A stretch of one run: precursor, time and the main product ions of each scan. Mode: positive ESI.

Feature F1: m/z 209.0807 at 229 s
55.0185   1
81.0702   2
83.0859   1
93.0698   2
95.0858   1
103.0542   2
105.0700   6
107.0857   2
117.9597   8
121.0646   4
125.0599   2
133.0646   2
135.0805   2
149.0596   7
161.0593   22
163.0748   2
163.0880   1
167.0700   6
167.9170   1
177.0544   1
179.0702   12
181.0859   2
184.9690   2
185.9275   11
185.9680   2
186.9273   4
191.0699   100
192.0733   6
203.9382   29
204.9400   1
209.0805   63

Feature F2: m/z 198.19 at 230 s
165.0546   100
166.0579   34
167.0598   2
183.0651   1

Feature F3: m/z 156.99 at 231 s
53.9397   6
72.9376   5
73.9380   2
74.9380   31
78.9975   6
88.9526   1
90.9480   2
92.9483   11
97.0079   15
105.9555   1
106.9921   35
110.0715   5
113.9638   4
114.9662   4
115.9641   100
116.9724   2
125.0025   51
126.9554   8
131.9739   1
133.9502   4
133.9745   18
142.0775   2
144.9659   2
151.9606   2

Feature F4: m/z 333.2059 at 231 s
55.0549   69
69.0704   29
81.0702   26
83.0859   100
95.0858   25
105.0700   51
107.0856   29
109.1015   33
111.0806   22
119.0855   27
121.0651   11
121.1013   24
123.1167   19
131.0852   36
133.1013   32
145.1005   40
147.0802   11
147.1168   24
157.1010   28
159.0804   11
159.1167   67
169.1003   21
171.1167   35
175.1111   27
183.1165   20
185.1321   33
187.1115   45
187.1471   19
199.1114   19
241.1943   21
251.1791   18
269.1898   39
279.1742   17
297.1837   33
315.1958   22
333.2052   52

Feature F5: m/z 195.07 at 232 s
55.9351   4
61.0112   3
63.9646   4
63.9685   4
67.0549   2
72.9377   1
81.0339   2
81.0703   4
90.9480   4
91.0545   5
93.0701   4
95.0858   3
105.9171   2
107.0857   3
118.9250   5
119.0491   4
121.0646   4
121.1014   2
135.0439   3
135.1164   3
136.9352   2
147.0439   11
149.0595   10
165.0544   5
166.9951   3
167.0705   1
177.0545   100
178.0577   6
185.0053   2

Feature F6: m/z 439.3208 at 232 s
93.0702   13
95.0858   24
105.0701   12
107.0858   25
109.1014   16
119.0857   33
121.1014   29
133.1011   29
135.1167   14
145.1011   27
147.1166   19
159.1167   35
161.0961   15
161.1321   14
171.1167   10
173.1324   26
175.1117   12
175.1481   25
177.1274   15
177.1636   28
187.1480   43
189.1280   14
189.1636   100
191.1432   14
199.1482   21
201.1276   20
201.1636   49
203.1424   12
205.1587   20
213.1640   11
215.1429   25
217.1587   18
219.1376   10
233.1536   18
421.3098   10
439.3220   13

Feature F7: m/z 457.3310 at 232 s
81.0703   20
95.0859   43
107.0857   41
109.1017   28
119.0856   40
121.1013   51
123.1170   20
133.1011   39
135.1169   32
137.0959   19
145.1010   30
147.1164   24
149.1325   21
151.1116   20
159.1168   34
161.1319   27
163.1116   34
171.1166   20
173.1322   55
175.1481   32
177.1631   35
187.1478   61
189.1274   28
189.1635   50
191.1430   29
199.1482   19
201.1272   100
203.1427   48
205.1588   70
215.1430   74
217.1221   23
217.1583   51
219.1378   76
233.1537   32
421.3098   31
439.3237   28

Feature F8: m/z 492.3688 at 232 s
95.0860   21
107.0857   16
109.1013   12
119.0855   30
121.1013   24
133.1013   23
135.1170   18
145.1012   18
147.1165   12
159.1168   22
161.0958   12
161.1321   17
163.1112   19
163.1482   10
173.1321   29
175.1118   14
175.1481   35
177.1273   12
177.1637   46
187.1479   64
189.1274   22
189.1637   100
191.1422   21
199.1469   14
201.1272   36
201.1635   34
203.1427   20
205.1586   96
207.1742   32
215.1427   56
217.1583   30
219.1381   15
233.1536   32
393.3161   22
421.3103   31
439.3209   46

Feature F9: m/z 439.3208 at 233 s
93.0702   13
95.0859   27
105.0702   16
107.0858   24
109.1013   19
119.0857   34
121.1013   35
131.0856   12
133.1011   36
135.1166   13
145.1012   30
147.1168   24
157.1011   11
159.1167   41
161.0960   17
161.1323   17
173.1324   30
175.1119   15
175.1480   30
177.1273   15
177.1637   28
187.1481   42
188.1514   12
189.1281   15
189.1637   100
190.1670   27
191.1429   15
199.1480   19
201.1272   23
201.1637   52
202.1674   14
203.1432   15
205.1589   21
215.1431   22
217.1584   16
233.1537   15

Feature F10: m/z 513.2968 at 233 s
63.8893   100
63.8930   20
149.8371   7
451.0151   9

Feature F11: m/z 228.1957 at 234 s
55.0549   23
57.0705   5
67.0548   38
69.0704   20
71.0496   5
79.0546   5
81.0703   44
83.0860   42
85.0650   7
91.0544   4
93.0702   11
95.0858   100
96.0890   3
97.0650   7
97.1014   23
101.0597   2
105.0700   5
107.0856   5
109.1013   63
111.0808   5
111.1169   2
119.0857   13
121.1011   2
123.0807   2
123.1173   9
133.1010   12
135.1171   2
137.0963   5
147.1167   6
149.1330   4
151.1118   2
151.1483   8
175.1479   21
193.1580   4
210.1845   5
212.0652   11

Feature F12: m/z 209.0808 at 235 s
63.8912   2
63.8948   6
79.0546   1
103.0546   4
105.0699   6
117.9595   4
121.0647   2
131.0496   1
133.0648   3
135.0802   5
149.0600   4
151.0751   2
161.0595   25
162.0623   2
163.0746   4
167.0701   7
177.0545   1
179.0699   14
185.9275   5
186.9283   2
191.0700   100
192.0735   8
203.9381   19
209.0806   68

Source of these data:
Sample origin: Euphorbiaceae
Instrument: Q-Exactive Plus
Preparation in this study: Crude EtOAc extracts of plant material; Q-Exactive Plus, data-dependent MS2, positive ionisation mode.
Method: Q-Exactive Plus, ddMS2, positive mode
Setting: New Caledonia
Material: plant crude extract
Extract: ethyl acetate
Dataset: New Caledonian Euphorbiaceae part1
Tags: euphorbiaceae, new-caledonia
MassIVE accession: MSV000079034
